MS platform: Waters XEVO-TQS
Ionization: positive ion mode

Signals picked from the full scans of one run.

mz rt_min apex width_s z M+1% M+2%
123.619 22.43 1.1e7 228 - - -
225.797 22.43 9.7e6 248 - - -
226.181 22.49 9.2e6 308 - - -
199.741 22.49 7.8e6 63 - - -
81.747 22.54 9.8e6 190 - - -
226.758 22.54 9.2e6 253 - - -
141.545 22.54 8.7e6 35 - - -
119.714 22.54 7.9e6 66 - - -
104.860 22.54 7.6e6 73 - - -
81.171 22.59 1.1e7 161 - - -
186.873 22.59 9.9e6 215 - - -
203.966 22.59 9.4e6 35 - - -
165.362 22.59 9.3e6 165 - - -
206.463 22.59 8.4e6 82 - - -
225.733 22.59 8.3e6 261 - - -
155.054 22.64 9.3e6 263 - - -
204.095 22.64 8.0e6 25 - - -
146.923 22.64 7.6e6 32 - - -
199.485 22.64 7.4e6 25 - - -
168.883 22.70 1.0e7 60 - - -
202.814 22.75 8.5e6 51 - - -
81.299 22.80 1.2e7 158 - - -
203.070 22.80 8.2e6 237 - - -
212.225 22.80 8.0e6 22 - - -
104.796 22.80 8.0e6 60 - - -
201.598 22.80 7.9e6 28 - - -
200.125 22.85 9.6e6 168 - - -
350.119 22.85 8.9e6 38 - - -
186.681 22.85 8.5e6 114 - - -
211.777 22.85 8.4e6 22 - - -
204.030 22.85 8.0e6 57 - - -
81.363 22.91 1.2e7 171 - - -
187.129 22.91 9.4e6 187 - - -
155.182 22.96 9.7e6 180 - - -
226.245 22.96 9.3e6 130 - - -
350.631 22.96 9.0e6 76 - - -
325.793 22.96 8.5e6 25 - - -
226.694 22.96 8.3e6 66 - - -
202.942 23.01 1.0e7 221 - - -
227.846 23.01 9.2e6 165 - - -
228.102 23.01 8.8e6 136 - - -
168.819 23.06 8.7e6 139 - - -
199.805 23.06 8.4e6 136 - - -
351.144 23.06 8.3e6 32 - - -
81.107 23.06 8.0e6 114 - - -
202.750 23.12 8.7e6 98 - - -
350.503 23.22 8.7e6 60 - - -
199.741 23.22 8.3e6 92 - - -
211.713 23.22 7.5e6 38 - - -
154.862 23.33 9.0e6 266 - - -
204.030 23.33 8.1e6 44 - - -
212.033 23.38 8.9e6 38 - - -
225.797 23.38 8.2e6 66 - - -
81.171 23.43 9.3e6 13 - - -
81.491 23.49 1.1e7 177 - - -
202.878 23.49 8.8e6 22 - - -
120.162 23.59 1.0e7 240 - - -
142.314 23.59 8.8e6 51 - - -
350.503 23.65 7.9e6 25 - - -
209.600 23.70 8.8e6 28 - - -
325.729 23.70 8.5e6 98 - - -
323.489 23.70 7.8e6 38 - - -
165.362 23.75 8.0e6 38 - - -
201.598 23.80 8.2e6 44 - - -
350.567 23.80 8.0e6 38 - - -
199.933 23.80 7.9e6 16 - - -
351.144 23.80 7.4e6 57 - - -
122.275 23.86 8.1e6 28 - - -
158.383 23.96 1.0e7 161 - - -
348.839 23.96 8.2e6 32 - - -
154.734 24.01 8.8e6 117 - - -
169.075 24.01 8.0e6 32 - - -
168.755 24.07 8.9e6 70 - - -
326.113 24.12 8.1e6 22 - - -
123.619 24.17 7.6e6 35 - - -
211.329 24.23 8.4e6 41 - - -
105.116 24.65 8.3e6 47 - - -
